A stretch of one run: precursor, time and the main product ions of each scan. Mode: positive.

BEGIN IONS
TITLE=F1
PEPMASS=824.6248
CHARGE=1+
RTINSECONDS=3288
184.0653 70
185.1367 26
186.0823 14
436.5308 7
464.4568 26
597.7020 4
610.6549 4
624.7708 4
625.7039 37
639.7573 57
641.7466 8
683.6873 12
723.7915 7
726.7807 8
727.9352 4
741.8470 6
742.6976 38
765.5624 26
766.6732 100
781.8316 5
806.7017 15
807.7484 14
END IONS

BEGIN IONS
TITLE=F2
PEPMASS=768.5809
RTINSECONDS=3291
183.9888 100
184.9579 20
185.9865 5
481.3897 2
526.3683 4
527.3551 8
528.4194 3
585.6033 3
627.5576 3
708.5779 2
709.5108 15
END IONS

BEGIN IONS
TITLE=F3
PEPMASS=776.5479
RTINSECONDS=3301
93.0696 4
95.0847 4
105.0696 2
107.0856 3
119.0855 2
131.0856 4
133.1016 4
145.1003 2
184.0732 100
185.0766 17
186.0776 17
187.0824 2
292.2986 5
293.3032 7
385.2735 47
386.2769 97
387.2797 62
390.2770 14
391.2796 19
392.2837 11
707.8466 2
758.5331 3
END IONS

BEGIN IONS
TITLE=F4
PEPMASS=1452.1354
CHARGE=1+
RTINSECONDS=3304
692.7032 4
716.6679 5
717.7974 7
718.6586 100
732.6073 13
734.6108 65
735.6853 5
748.6650 13
760.6590 3
901.7706 2
917.6642 10
1393.2097 5
END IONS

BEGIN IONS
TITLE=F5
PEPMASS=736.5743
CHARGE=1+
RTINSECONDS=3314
124.9997 3
184.0733 100
185.0768 23
186.0775 10
END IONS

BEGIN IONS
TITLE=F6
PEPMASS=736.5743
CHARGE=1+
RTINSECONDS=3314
183.9738 100
184.9583 29
185.9793 10
END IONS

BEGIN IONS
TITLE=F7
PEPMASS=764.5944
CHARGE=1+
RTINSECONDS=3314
124.9996 4
184.0732 100
185.0768 42
186.0775 41
187.0810 9
END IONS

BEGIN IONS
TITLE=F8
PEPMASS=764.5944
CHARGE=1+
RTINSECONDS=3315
183.9953 100
184.9980 44
186.0003 39
186.9923 8
705.5425 11
END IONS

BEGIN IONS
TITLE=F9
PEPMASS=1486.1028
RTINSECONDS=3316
560.6298 9
716.6638 8
718.7324 60
719.6841 3
723.6759 5
726.8051 27
733.0812 7
742.7767 70
743.7821 3
744.6954 72
752.8313 12
756.7515 11
758.8478 9
766.9857 5
768.8516 100
782.6139 24
842.6857 5
854.1107 9
858.6923 8
901.7599 15
909.7209 8
1427.3760 12
END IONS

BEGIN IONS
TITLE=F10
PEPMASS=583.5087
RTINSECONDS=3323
135.0673 4
157.0372 4
187.1476 3
201.1529 5
203.1308 9
241.2454 3
261.2869 5
267.1967 8
269.1999 17
271.2343 6
277.3113 8
279.2686 100
285.2375 18
287.3120 7
297.2893 3
303.2733 3
305.3313 5
425.4894 7
491.5994 20
509.6106 8
547.6039 7
565.5791 33
END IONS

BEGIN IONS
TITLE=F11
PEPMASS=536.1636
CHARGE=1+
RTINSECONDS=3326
147.0656 16
149.0448 43
167.0554 5
221.0844 13
223.0637 11
225.0430 3
239.0953 3
281.0511 100
299.0617 62
326.9660 13
341.0177 16
344.9766 15
355.0701 3
359.0287 9
415.0368 50
503.1076 3
END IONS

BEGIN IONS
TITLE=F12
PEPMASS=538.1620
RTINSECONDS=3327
147.0656 19
149.0448 52
150.0437 7
151.0415 14
221.0842 13
223.0654 13
281.0511 79
282.0514 37
283.0483 87
299.0615 46
300.0620 22
301.0588 56
328.9629 9
341.0172 7
342.0176 6
343.0151 17
346.9737 9
361.0257 12
415.0370 13
416.0370 16
417.0348 100
505.1054 23
END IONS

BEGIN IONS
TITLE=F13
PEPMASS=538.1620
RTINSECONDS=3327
281.0500 9
282.0514 5
283.0343 13
299.0575 3
301.0344 3
504.4217 4
505.1568 42
521.1390 100
END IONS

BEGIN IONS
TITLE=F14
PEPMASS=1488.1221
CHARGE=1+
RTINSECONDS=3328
599.7755 17
669.1949 7
718.6718 31
728.5891 14
742.7266 17
743.9115 27
744.8055 85
746.9009 23
754.7252 4
757.8998 20
758.7343 8
769.7803 25
774.5811 12
782.7531 100
784.7487 20
793.9159 12
845.5933 29
910.7815 19
911.9669 28
912.6970 17
1429.1180 13
1469.5299 16
END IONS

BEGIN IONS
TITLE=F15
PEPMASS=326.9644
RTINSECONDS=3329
98.9841 1
311.9413 1
326.9654 100
END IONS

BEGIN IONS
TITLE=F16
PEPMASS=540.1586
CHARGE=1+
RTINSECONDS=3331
147.0655 21
149.0448 64
149.0622 19
150.0436 15
151.0414 42
223.0797 11
281.0511 26
282.0513 30
283.0481 100
284.0486 34
285.0455 38
299.0620 18
300.0623 15
301.0588 64
302.0591 18
303.0563 25
328.9614 17
330.9604 14
346.9738 18
347.9739 11
348.9725 16
419.0319 22
END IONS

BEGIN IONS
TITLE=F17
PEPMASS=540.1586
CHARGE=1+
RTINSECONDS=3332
281.0602 3
282.0516 2
283.0538 11
284.0811 4
285.0682 5
301.0676 2
506.1518 3
507.1769 44
522.2498 7
523.1882 100
END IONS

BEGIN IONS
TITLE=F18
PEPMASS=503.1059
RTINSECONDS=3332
147.0657 34
149.0449 89
167.0555 10
221.0845 27
239.0951 7
281.0513 100
299.0619 60
326.9661 28
341.0179 27
344.9766 31
359.0286 17
399.0054 2
415.0370 77
503.1087 2
END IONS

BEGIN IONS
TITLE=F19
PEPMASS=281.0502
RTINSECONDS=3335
248.9876 1
265.0199 16
266.9991 2
281.0511 100
END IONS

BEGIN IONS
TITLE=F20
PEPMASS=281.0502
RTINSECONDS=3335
100.0759 6
128.1032 3
137.0305 8
138.1071 4
144.0850 9
156.0349 8
165.1246 4
182.1814 3
184.0979 5
189.1185 9
191.1384 12
196.1796 14
211.1928 6
221.1590 18
224.1821 10
225.2672 13
227.2667 5
245.2924 26
263.1877 100
264.2887 54
265.0367 20
267.1165 11
END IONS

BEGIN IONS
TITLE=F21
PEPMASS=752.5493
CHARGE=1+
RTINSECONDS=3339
266.3027 3
267.2698 4
361.2813 7
362.3849 13
363.3039 8
364.2756 77
365.2834 100
366.2733 53
387.3233 26
388.2892 54
389.3026 38
390.2947 35
391.3043 51
392.3940 25
611.6624 4
693.6445 9
733.6682 9
734.6224 57
END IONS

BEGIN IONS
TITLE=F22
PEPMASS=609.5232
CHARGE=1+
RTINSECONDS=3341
133.0246 3
163.1163 3
171.0933 4
175.1110 4
183.0775 4
185.0894 4
199.1627 5
201.1713 5
267.2935 3
269.2751 8
277.2511 5
279.2520 100
281.3033 4
285.2316 8
287.3133 7
293.2655 3
305.2785 20
311.2673 6
313.3311 4
355.2269 6
535.5919 5
591.6871 39
END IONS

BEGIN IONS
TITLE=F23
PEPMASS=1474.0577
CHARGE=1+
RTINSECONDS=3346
706.7186 58
724.7163 5
730.8120 100
731.7254 19
732.5107 24
744.5892 14
758.8896 53
760.6246 6
767.8180 6
768.8802 40
774.6920 8
896.6858 14
914.7687 23
923.8298 19
1087.8046 26
END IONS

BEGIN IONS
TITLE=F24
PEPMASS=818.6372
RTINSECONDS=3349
184.0090 100
184.7747 3
504.5460 2
508.5870 2
552.4796 4
619.6635 4
633.7484 22
677.6479 7
720.7213 3
758.7725 5
759.6970 28
760.7164 85
END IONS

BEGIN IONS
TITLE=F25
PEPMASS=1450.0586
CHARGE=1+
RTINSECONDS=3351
337.2958 7
361.2593 6
364.2204 34
365.2694 10
387.3400 15
388.3236 7
390.2103 23
391.4294 6
559.6266 7
609.5247 10
610.5860 12
700.5807 37
701.6349 40
726.6157 10
750.5556 100
751.5883 88
760.7465 7
923.8263 15
948.7698 7
949.8746 9
972.7373 12
973.8921 21
END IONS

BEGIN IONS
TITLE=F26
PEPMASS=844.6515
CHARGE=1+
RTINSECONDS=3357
93.1251 3
135.1438 3
146.9817 12
184.0733 100
204.8778 3
380.3394 3
400.9988 4
455.0613 4
477.1856 3
481.7205 3
604.7146 3
631.2068 3
639.5540 5
646.7332 3
661.1107 4
661.5443 12
676.9963 3
727.9186 3
785.5347 13
837.2227 3
END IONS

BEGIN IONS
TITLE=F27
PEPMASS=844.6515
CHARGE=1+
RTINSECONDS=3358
184.0420 7
659.6683 27
661.0403 3
661.7394 7
784.5790 21
785.6027 100
786.6268 72
826.7515 4
END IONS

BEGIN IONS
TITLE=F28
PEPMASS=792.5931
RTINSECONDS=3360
184.0280 92
184.8669 2
524.4122 3
552.4396 6
605.6862 6
606.7062 14
607.6892 35
609.6758 2
651.6514 100
731.7001 2
732.6590 22
733.6466 42
END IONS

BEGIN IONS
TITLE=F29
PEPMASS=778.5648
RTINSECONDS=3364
293.3047 2
387.3624 25
388.3554 44
389.3751 29
390.3592 76
391.3485 100
392.3287 49
637.6860 4
719.6402 5
759.7218 10
760.6993 27
END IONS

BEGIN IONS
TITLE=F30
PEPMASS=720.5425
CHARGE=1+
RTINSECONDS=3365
124.9994 2
184.0732 100
185.0767 14
186.0772 6
578.5220 2
579.5252 16
END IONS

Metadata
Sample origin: Homo sapiens
MS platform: LTQ Orbitrap Velos
Material: Calu-3 2B4 cells
Method: lipidomics, positive mode
Treatment: MERS-CoV expressing RFP infection
Time: 12 hours
Dataset: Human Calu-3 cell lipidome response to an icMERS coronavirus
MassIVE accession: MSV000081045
